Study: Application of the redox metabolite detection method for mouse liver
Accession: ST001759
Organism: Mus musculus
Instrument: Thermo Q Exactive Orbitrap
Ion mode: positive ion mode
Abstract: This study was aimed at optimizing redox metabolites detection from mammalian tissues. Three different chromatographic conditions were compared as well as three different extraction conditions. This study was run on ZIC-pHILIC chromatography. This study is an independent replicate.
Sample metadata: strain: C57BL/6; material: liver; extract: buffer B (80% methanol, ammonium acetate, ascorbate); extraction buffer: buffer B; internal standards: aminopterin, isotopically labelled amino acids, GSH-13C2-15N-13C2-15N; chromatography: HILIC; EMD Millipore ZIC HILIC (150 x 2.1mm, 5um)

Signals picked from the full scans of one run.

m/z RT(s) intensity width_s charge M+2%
137.051 315 5.7e4 14 - -
143.154 317 8.3e4 63 - -
137.042 317 5.1e4 12 - -
184.920 317 2.0e4 14 - -
295.066 319 6.5e4 20 - -
137.041 319 5.3e4 18 - -
200.054 319 4.1e4 17 - -
236.113 319 3.4e4 36 - -
185.117 319 2.9e4 42 - -
377.326 319 2.5e4 9 - -
372.319 319 2.4e4 20 - -
141.051 319 2.4e4 15 - -
131.118 319 2.3e4 14 - -
127.112 319 2.1e4 14 - -
220.199 319 2.1e4 15 - -
688.155 320 6.7e4 29 - -
109.101 320 2.7e4 39 - -
875.787 320 2.6e4 12 - -
125.096 320 2.6e4 32 - -
284.294 320 2.5e4 17 - -
197.154 320 2.4e4 18 - -
288.253 320 1.9e4 23 - -
247.092 322 3.1e4 15 - -
180.159 322 3.0e4 12 - -
200.128 322 2.4e4 29 - -
228.098 323 4.6e4 21 - -
665.465 323 3.3e4 57 - -
220.178 323 1.9e4 12 - -
244.111 325 4.0e4 18 - -
178.086 325 3.3e4 15 - -
478.389 325 3.2e4 45 - -
708.512 325 2.6e4 15 - -
230.175 325 2.2e4 8 - -
376.060 325 2.0e4 15 - -
521.381 326 4.8e4 80 - -
270.315 326 4.0e4 107 - -
169.134 326 3.5e4 69 - -
217.107 326 3.1e4 53 - -
304.899 326 3.1e4 14 - -
410.186 326 2.7e4 15 - -
